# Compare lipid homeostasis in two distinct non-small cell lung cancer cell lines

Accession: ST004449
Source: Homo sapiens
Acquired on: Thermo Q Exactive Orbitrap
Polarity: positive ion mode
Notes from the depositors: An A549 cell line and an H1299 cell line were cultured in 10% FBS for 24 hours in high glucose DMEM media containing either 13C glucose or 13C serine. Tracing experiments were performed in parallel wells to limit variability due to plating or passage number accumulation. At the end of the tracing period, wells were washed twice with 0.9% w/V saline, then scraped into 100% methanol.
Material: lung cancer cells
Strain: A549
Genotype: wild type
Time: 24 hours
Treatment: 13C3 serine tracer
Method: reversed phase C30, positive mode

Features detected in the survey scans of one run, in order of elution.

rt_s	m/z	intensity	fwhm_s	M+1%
1074	1384.9724	7.2e5	5	112
1074	725.5358	6.6e5	7	-
1074	969.8592	4.0e5	8	93
1075	552.3071	6.1e5	8	-
1075	496.2387	3.9e5	8	-
1075	737.5104	3.9e5	7	-
1076	961.8898	5.4e5	3	-
1077	859.4877	5.5e5	12	-
1077	312.2531	2.0e5	6	-
1077	705.6369	9.2e5	9	-
1077	702.4137	6.8e5	10	-
1077	759.6749	6.7e5	9	-
1077	760.5251	6.4e5	3	-
1077	772.5842	6.1e5	14	-
1077	729.5913	5.8e5	5	-
1077	671.6079	4.9e5	26	-
1077	697.5090	4.2e5	3	-
1077	240.2513	3.1e5	7	-
1077	840.5870	3.0e5	9	-
1077	680.6731	2.2e5	14	-
1078	711.7161	7.0e5	57	-
1079	329.1590	3.2e5	11	-
1079	772.6933	3.1e5	7	-
1079	859.6840	2.1e5	10	-
1080	396.4197	8.8e5	20	31
1080	858.5356	7.3e5	9	35
1080	714.6863	5.3e5	11	63
1080	857.5422	3.8e5	15	-
1080	852.5037	3.8e5	8	59
1080	498.4711	2.0e5	10	-
1081	895.6472	6.3e5	14	57
1081	339.2891	2.1e5	14	-
1082	718.5387	7.6e5	9	45
1082	698.6497	3.2e5	13	-
1082	800.5779	2.9e5	7	-
1083	554.5508	4.1e5	8	-
1083	788.4767	3.8e5	9	34
1083	762.6996	3.2e5	13	-
1083	1012.9388	2.3e5	11	-
1083	693.5619	2.1e5	8	-
1083	461.3988	2.0e5	6	-
1083	773.5887	2.0e5	14	-
1083	750.6895	1.9e5	12	-
1083	1146.3268	7.3e5	6	105
1083	763.6743	5.8e5	12	-
1083	1174.3573	4.3e5	5	108
1083	383.3304	3.2e5	11	-
1084	814.4920	4.6e5	9	-
1085	574.3157	3.4e5	11	52
1086	974.6382	7.0e5	13	55
1087	502.2924	6.9e5	9	26
1087	355.3356	5.6e5	7	34
1087	421.3461	4.9e5	6	43
1087	692.5585	3.8e5	13	-
1087	816.4907	3.6e5	8	-
1087	432.2744	2.0e5	10	-
1087	779.7222	2.0e5	6	-
1088	757.6945	4.2e5	7	-
1088	771.7132	3.7e5	6	-
1088	907.6844	2.8e5	9	88
1088	810.6015	1.9e5	13	-
1089	735.6369	6.2e5	9	71
1089	786.7437	4.8e5	8	54
1089	770.7124	4.4e5	8	-
1089	709.6117	2.5e5	10	-
1089	791.7343	2.0e5	11	-
1089	754.7397	2.0e5	8	-
1089	438.2271	1.9e5	15	-
1089	862.5725	1.9e5	10	-
1089	1177.9039	7.5e5	14	70
1089	932.5907	4.7e5	6	57
1089	675.6765	3.2e5	9	-
1090	1093.9582	5.9e5	11	83
1091	1041.9296	9.5e5	8	-
1091	385.3291	5.4e5	16	-
1091	1071.9761	3.7e5	10	69
1092	738.7446	5.6e5	20	55
1093	697.3651	3.4e5	4	-
1093	562.5068	2.3e5	4	-
1093	962.8939	2.2e5	14	-
1093	312.2530	2.0e5	14	-
1094	540.5258	8.4e5	6	45
1094	1007.9433	3.1e5	11	-
1094	368.3884	2.3e5	35	-
1094	560.5010	2.8e5	7	-
1095	961.8914	3.6e5	9	-
1095	772.5845	2.8e5	4	-
1095	500.3788	1.8e5	44	-
1096	536.5039	2.9e5	12	-
1096	1022.9770	2.8e5	12	90
1097	857.4820	9.3e5	3	46
1097	883.6197	6.6e5	9	28
1097	426.3724	5.6e5	10	32
1097	718.5741	4.9e5	12	44
1097	709.6121	3.6e5	3	-
1097	758.5674	3.3e5	7	-
1097	902.6010	3.3e5	9	-
1097	629.5501	2.5e5	9	-
1097	912.5647	2.5e5	18	-
1097	812.5921	2.2e5	9	-
1099	983.2594	2.0e5	3	-
1099	907.8434	1.8e5	7	-
1100	731.6065	8.9e5	8	54
1100	724.7289	2.2e5	34	-
1100	860.5546	2.7e5	9	-
1100	954.6145	2.7e5	13	-
1100	888.5644	2.5e5	7	-
1100	650.6651	1.9e5	9	-
1101	982.2571	2.3e5	7	-
1102	757.5544	5.7e5	9	-
1102	850.5537	3.2e5	8	-
1102	840.5265	3.2e5	14	76
1102	867.5445	2.7e5	12	-
1102	712.7198	2.6e5	24	-
1102	744.5889	2.2e5	9	-
1102	865.5831	1.9e5	10	-
1103	798.5396	5.1e5	12	-
1103	890.5624	2.2e5	5	-
1104	776.5797	3.0e5	7	-
1105	706.4959	8.4e5	7	-
1105	613.5663	8.2e5	9	55
1105	736.5428	6.4e5	5	-
1105	625.5882	5.6e5	16	40
1105	808.5816	4.8e5	11	-
1105	630.5929	4.5e5	9	39
1105	593.5978	4.5e5	7	37
1105	692.5219	4.3e5	7	42
1105	862.5722	4.0e5	8	63
1105	1248.5509	2.9e5	4	173
1105	1013.9430	2.7e5	10	-
1105	442.3374	1.9e5	54	-
1105	1521.1673	1.8e5	7	-
1105	844.5365	1.8e5	9	-
1106	866.5803	2.1e5	4	-
1106	577.5171	2.5e5	14	-
1107	1249.5541	2.8e5	9	-
1107	714.6234	2.1e5	10	-
1108	1249.3776	3.3e5	5	91
1108	758.4888	2.5e5	7	52
1108	660.6315	1.9e5	11	-
1109	1220.3463	7.0e5	5	105
1109	997.8914	6.7e5	7	74
1109	740.5203	4.5e5	9	44
1109	818.5459	4.1e5	13	48
1109	503.2960	2.1e5	16	-
1109	810.6003	2.1e5	9	-
1110	518.4568	5.7e5	7	38
1110	766.5352	5.7e5	8	62
1110	608.5248	5.6e5	10	43
1110	1012.9406	3.0e5	14	-
1110	490.4254	2.5e5	6	-
1112	794.5435	6.6e5	6	34
1112	896.6513	5.3e5	51	-
1112	480.3082	5.5e5	7	18
1112	796.7120	2.8e5	22	-
1113	727.6726	2.5e5	9	-
1114	1380.1892	5.0e5	9	113
1114	542.5421	5.0e5	6	36
1114	540.5350	2.4e5	6	-
1115	541.5387	1.8e5	5	-
1116	758.6800	2.0e5	9	-
1117	748.5872	7.5e5	10	52
1117	502.2926	4.9e5	10	-
1117	711.5877	2.7e5	7	52
1117	772.6937	2.2e5	19	-
1118	606.5094	2.2e5	12	-
1119	684.6388	3.6e5	13	-
1119	697.6450	9.2e5	106	-
1119	1007.8650	8.4e5	3	-
1119	696.6490	6.1e5	7	-
1119	607.5655	4.3e5	7	47
1119	656.6183	4.1e5	8	-
1119	868.6188	3.4e5	16	54
1119	283.2629	3.2e5	36	-
1119	734.6955	3.1e5	15	-
1119	533.4565	2.3e5	6	-
1119	619.6139	2.0e5	21	-
1119	719.6762	2.0e5	19	-
1119	812.5568	1.9e5	5	-
1119	1000.8729	1.8e5	28	-
1120	647.5586	4.6e5	7	-
1120	735.6320	2.3e5	9	-
1121	887.5882	3.2e5	16	-
1122	795.7088	4.5e5	55	-
1122	897.6554	2.1e5	17	-
1122	265.2523	1.9e5	23	-
1123	560.4708	7.8e5	9	33
1123	515.4132	2.4e5	16	-
1123	826.5724	2.0e5	6	-
1125	1033.8876	2.0e5	11	-
1125	706.5744	4.6e5	8	-
1125	421.3462	4.0e5	6	40
1125	683.4986	2.1e5	6	-
1125	532.4395	1.9e5	14	-
1126	732.5907	3.8e5	11	45
1126	678.5438	3.7e5	6	41
1126	365.3201	3.0e5	4	-
1126	540.5353	2.8e5	4	-
1126	646.6337	2.4e5	10	-
1126	1057.2775	2.3e5	5	89
